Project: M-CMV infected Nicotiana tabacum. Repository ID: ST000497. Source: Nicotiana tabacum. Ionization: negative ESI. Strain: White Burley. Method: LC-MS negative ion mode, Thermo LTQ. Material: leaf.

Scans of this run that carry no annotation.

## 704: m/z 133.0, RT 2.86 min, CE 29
[132.9,100.0]

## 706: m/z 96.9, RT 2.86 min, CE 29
[52.7,2.8], [96.7,100.0]

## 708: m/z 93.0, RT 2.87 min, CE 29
[91.9,10.7], [92.8,100.0]

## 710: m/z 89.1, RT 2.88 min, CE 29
[58.9,0.1], [88.7,100.0]

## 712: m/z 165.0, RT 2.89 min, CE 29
[60.8,4.5], [73.9,5.9], [74.9,7.8], [86.9,3.7], [92.9,7.2], [100.8,7.0], [101.9,11.4], [118.8,5.2], [119.9,3.9], [120.9,12.5], [133.0,9.1], [135.1,3.8], [136.0,17.8], [136.9,35.9], [147.0,100.0], [148.1,13.6], [148.9,17.2], [164.9,19.9]

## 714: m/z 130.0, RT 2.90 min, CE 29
[56.7,1.8], [84.8,3.9], [85.8,3.0], [100.6,1.3], [110.9,0.8], [111.9,0.8], [113.0,0.6], [129.9,100.0]

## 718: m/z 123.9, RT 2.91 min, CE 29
[61.7,100.0], [79.6,77.4], [103.8,3.8], [104.8,10.5], [123.8,18.2]

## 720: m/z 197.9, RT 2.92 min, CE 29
[180.9,100.0], [197.9,4.2]

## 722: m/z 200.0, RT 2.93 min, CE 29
[71.8,2.1], [182.0,31.3], [182.9,100.0], [184.0,2.7], [200.0,2.6]

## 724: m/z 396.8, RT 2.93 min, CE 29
[197.9,100.0]

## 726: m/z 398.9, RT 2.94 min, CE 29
[197.9,100.0], [198.9,60.5], [199.8,38.7]

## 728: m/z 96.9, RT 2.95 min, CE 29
[52.8,2.0], [96.7,100.0]

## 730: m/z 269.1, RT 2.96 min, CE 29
[100.9,9.6], [112.8,5.9], [142.9,3.8], [159.0,5.5], [160.8,100.0]

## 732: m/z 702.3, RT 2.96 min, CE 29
[487.3,29.1], [488.3,6.2], [517.3,3.5], [519.3,42.9], [520.3,9.1], [582.3,3.8], [608.5,6.0], [626.4,78.9], [627.4,20.1], [640.3,4.9], [652.4,3.5], [658.4,5.7], [670.3,100.0], [671.3,28.0], [684.3,35.4], [685.4,8.8]

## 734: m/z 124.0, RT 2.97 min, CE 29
[61.6,100.0], [78.6,3.8], [79.6,65.2], [103.9,2.2], [104.8,4.7], [123.8,23.0]

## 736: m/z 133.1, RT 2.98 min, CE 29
[131.9,4.5], [132.8,100.0]

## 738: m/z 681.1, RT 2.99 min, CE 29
[357.1,9.7], [519.1,100.0]

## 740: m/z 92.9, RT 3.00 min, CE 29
[72.9,0.1], [92.8,100.0]

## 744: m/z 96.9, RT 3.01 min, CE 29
[52.7,2.2], [96.7,100.0]

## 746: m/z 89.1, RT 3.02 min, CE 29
[71.0,0.1], [88.7,100.0]

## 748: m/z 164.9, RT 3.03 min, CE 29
[60.8,4.4], [73.9,10.0], [74.8,9.5], [75.9,4.0], [93.0,4.2], [100.7,7.8], [101.8,11.1], [102.8,5.6], [117.8,4.3], [119.7,4.1], [120.9,13.2], [132.9,9.8], [136.0,13.1], [136.9,35.5], [146.8,100.0], [147.8,6.0], [148.9,22.0], [165.0,17.6]

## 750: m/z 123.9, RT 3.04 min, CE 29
[59.8,2.7], [61.7,100.0], [79.5,85.4], [104.7,5.4], [123.8,27.8]

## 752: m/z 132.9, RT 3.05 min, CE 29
[131.9,3.7], [132.9,100.0]

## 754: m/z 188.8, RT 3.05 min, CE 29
[144.7,100.0]

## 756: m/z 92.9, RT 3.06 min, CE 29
[91.8,12.8], [92.8,100.0]

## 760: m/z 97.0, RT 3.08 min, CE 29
[52.7,2.4], [96.7,100.0]

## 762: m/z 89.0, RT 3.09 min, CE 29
[87.9,32.7], [88.8,100.0]

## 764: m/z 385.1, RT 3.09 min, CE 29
[112.9,4.3], [143.0,3.9], [153.0,93.1], [159.0,3.7], [160.9,46.2], [179.1,3.6], [204.9,97.5], [223.0,100.0]

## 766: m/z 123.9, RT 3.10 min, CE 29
[59.9,2.4], [61.8,100.0], [79.7,79.9], [103.8,2.3], [104.9,5.0], [123.9,23.8]

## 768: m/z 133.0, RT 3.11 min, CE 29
[115.0,0.6], [133.0,100.0]

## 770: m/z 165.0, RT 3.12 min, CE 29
[71.8,3.9], [73.8,9.4], [74.8,6.1], [75.8,3.8], [86.7,4.1], [92.9,4.3], [100.8,5.8], [101.9,9.8], [102.8,5.0], [120.9,10.0], [131.9,4.3], [132.9,9.9], [136.0,15.5], [136.9,37.3], [146.9,100.0], [147.9,10.4], [148.9,18.7], [164.9,17.8]

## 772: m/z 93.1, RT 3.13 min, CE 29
[77.1,0.1], [92.8,100.0]

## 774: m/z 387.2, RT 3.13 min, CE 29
[112.7,4.1], [118.9,5.5], [142.9,9.3], [148.8,2.5], [159.0,7.1], [160.9,100.0], [179.0,50.0], [189.1,3.2], [207.0,47.3], [224.4,4.0], [225.1,36.9], [329.0,3.7], [369.2,6.2]

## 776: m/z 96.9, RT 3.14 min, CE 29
[52.7,2.1], [96.7,100.0]

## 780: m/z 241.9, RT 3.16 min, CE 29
[224.9,100.0]

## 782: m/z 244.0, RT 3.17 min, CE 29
[225.9,9.2], [226.9,100.0], [227.9,7.4]

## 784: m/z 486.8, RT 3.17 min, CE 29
[224.9,4.7], [226.9,4.1], [242.0,100.0], [243.0,12.9], [243.9,87.4]

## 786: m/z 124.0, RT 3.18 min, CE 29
[59.8,4.2], [61.7,100.0], [78.9,11.1], [79.8,63.9], [103.9,2.0], [104.8,6.3], [123.8,30.0]

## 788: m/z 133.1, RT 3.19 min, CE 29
[114.8,1.1], [132.8,100.0]

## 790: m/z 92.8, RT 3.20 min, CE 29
[61.9,0.1], [72.0,0.1], [73.0,0.2], [92.8,100.0]

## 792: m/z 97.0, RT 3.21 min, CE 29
[52.6,2.4], [96.8,100.0]

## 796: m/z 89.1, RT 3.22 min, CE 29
[70.9,100.0]

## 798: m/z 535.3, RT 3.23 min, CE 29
[435.3,2.3], [503.2,100.0], [504.3,21.1], [517.3,9.2]

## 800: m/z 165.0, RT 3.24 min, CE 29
[59.8,4.5], [73.9,13.0], [74.8,6.5], [75.8,5.3], [92.8,6.3], [100.9,5.9], [101.8,12.3], [102.8,5.9], [120.8,11.1], [131.9,4.7], [133.1,14.1], [135.8,11.3], [137.0,39.5], [146.9,100.0], [147.9,10.5], [148.9,27.7], [150.0,4.5], [165.0,17.2]

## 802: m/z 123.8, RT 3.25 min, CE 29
[59.8,6.9], [61.7,100.0], [78.4,2.4], [79.6,84.9], [105.0,7.1], [123.8,34.1]

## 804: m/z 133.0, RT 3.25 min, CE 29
[114.8,1.0], [132.9,100.0]

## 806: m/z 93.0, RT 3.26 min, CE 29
[60.0,0.1], [60.9,0.4], [92.7,100.0]

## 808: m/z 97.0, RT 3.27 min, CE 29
[52.8,2.4], [96.7,100.0]

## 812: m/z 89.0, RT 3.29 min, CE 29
[87.9,33.9], [88.8,100.0]

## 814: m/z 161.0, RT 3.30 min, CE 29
[58.7,6.9], [72.8,11.8], [82.9,3.7], [84.7,5.5], [86.8,3.4], [88.7,8.5], [96.9,3.8], [98.8,4.0], [100.9,11.1], [112.8,16.5], [114.9,5.2], [116.2,15.2], [116.9,100.0], [130.0,4.4], [130.9,29.9], [132.8,30.4], [142.9,10.2], [161.1,26.8]

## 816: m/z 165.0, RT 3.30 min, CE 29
[73.8,9.5], [74.9,8.9], [92.9,7.0], [100.9,7.8], [101.9,6.6], [102.9,4.3], [119.1,3.4], [120.1,3.3], [120.9,9.7], [132.9,11.1], [133.9,3.7], [135.8,12.5], [136.9,39.6], [146.8,100.0], [147.8,10.8], [148.9,21.4], [149.8,5.0], [164.9,19.4]

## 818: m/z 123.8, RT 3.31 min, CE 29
[59.8,4.1], [61.8,100.0], [79.2,27.6], [79.9,52.5], [103.7,2.8], [104.9,4.0], [123.8,28.7]

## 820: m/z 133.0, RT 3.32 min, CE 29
[132.9,100.0]

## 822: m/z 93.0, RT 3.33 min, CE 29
[73.0,0.1], [74.0,0.2], [92.8,100.0]

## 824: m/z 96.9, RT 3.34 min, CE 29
[52.8,2.8], [96.7,100.0]

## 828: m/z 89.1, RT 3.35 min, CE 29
[87.9,35.6], [88.9,100.0]

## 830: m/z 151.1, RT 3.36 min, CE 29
[88.7,3.5], [92.9,1.9], [98.9,5.1], [99.9,12.4], [100.9,2.7], [107.1,3.3], [107.9,2.0], [112.8,3.5], [118.9,6.4], [121.3,1.7], [121.9,8.6], [123.0,3.4], [130.8,6.9], [131.8,4.2], [132.9,22.5], [133.8,1.7], [135.8,2.6], [150.9,100.0]

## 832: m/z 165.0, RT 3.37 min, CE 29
[59.8,3.9], [71.8,3.2], [73.8,11.1], [74.8,9.3], [92.8,3.6], [99.9,4.4], [100.7,8.0], [101.8,6.6], [102.9,3.9], [120.9,10.3], [133.0,10.4], [135.2,3.3], [136.1,13.8], [136.9,34.5], [146.9,100.0], [148.0,10.2], [148.9,16.8], [165.0,14.3]

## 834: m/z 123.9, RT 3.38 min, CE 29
[59.8,2.6], [61.8,100.0], [79.1,16.4], [79.8,58.5], [104.9,6.2], [123.9,33.7]

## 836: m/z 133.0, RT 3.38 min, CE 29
[100.9,0.6], [114.9,1.1], [132.9,100.0]

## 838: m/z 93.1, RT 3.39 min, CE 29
[92.7,100.0]

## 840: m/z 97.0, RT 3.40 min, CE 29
[52.8,2.6], [96.7,100.0]

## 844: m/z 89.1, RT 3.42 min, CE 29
[75.9,0.1], [88.8,100.0]

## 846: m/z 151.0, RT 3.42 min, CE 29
[88.8,4.9], [98.7,8.5], [99.7,10.6], [100.7,3.7], [104.8,1.8], [105.9,3.2], [106.9,5.7], [107.9,5.7], [118.8,7.9], [121.9,11.3], [122.9,1.8], [123.9,2.5], [130.8,9.1], [131.9,5.8], [133.0,19.5], [133.9,1.9], [135.9,3.9], [150.9,100.0]

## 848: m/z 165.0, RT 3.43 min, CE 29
[73.8,10.2], [74.8,12.7], [75.9,5.0], [92.8,7.4], [99.9,5.2], [100.9,5.0], [101.9,10.4], [102.9,7.1], [120.1,8.1], [120.9,11.3], [131.7,6.0], [132.9,16.5], [135.9,11.2], [136.9,43.3], [146.9,100.0], [147.8,11.5], [148.8,34.7], [165.0,19.4]

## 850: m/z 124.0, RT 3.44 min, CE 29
[59.8,2.9], [61.7,100.0], [79.1,22.0], [79.8,55.1], [90.9,3.2], [91.9,4.2], [104.7,6.8], [123.8,41.8]

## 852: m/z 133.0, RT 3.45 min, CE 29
[115.0,1.2], [133.0,100.0]

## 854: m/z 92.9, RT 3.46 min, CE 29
[91.9,14.1], [92.9,100.0]

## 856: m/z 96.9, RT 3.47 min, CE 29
[52.8,2.1], [96.7,100.0]

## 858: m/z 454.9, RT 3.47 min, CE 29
[197.9,17.3], [243.1,45.2], [244.0,17.7], [284.4,34.7], [335.1,14.5], [355.0,19.1], [356.5,22.8], [366.6,23.7], [371.3,22.1], [395.3,100.0], [396.3,14.1], [409.2,23.2], [411.1,75.1], [418.0,24.6], [419.0,15.8], [433.1,22.1], [437.5,50.8], [444.6,21.4]

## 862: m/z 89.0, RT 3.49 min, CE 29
[87.9,35.1], [88.8,100.0]

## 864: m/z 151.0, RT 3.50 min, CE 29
[58.9,0.6], [88.8,3.3], [98.7,4.8], [99.9,7.0], [100.9,1.2], [106.7,2.2], [107.6,2.1], [112.9,2.0], [118.9,4.7], [122.0,2.5], [122.9,2.5], [123.9,0.5], [130.9,6.5], [131.8,2.4], [133.0,13.8], [136.0,4.9], [150.9,100.0]

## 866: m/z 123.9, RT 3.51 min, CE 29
[59.9,7.9], [61.8,100.0], [78.8,13.2], [79.7,82.4], [90.9,2.4], [104.8,7.3], [123.8,41.7]

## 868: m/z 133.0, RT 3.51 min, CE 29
[114.9,1.0], [132.9,100.0]
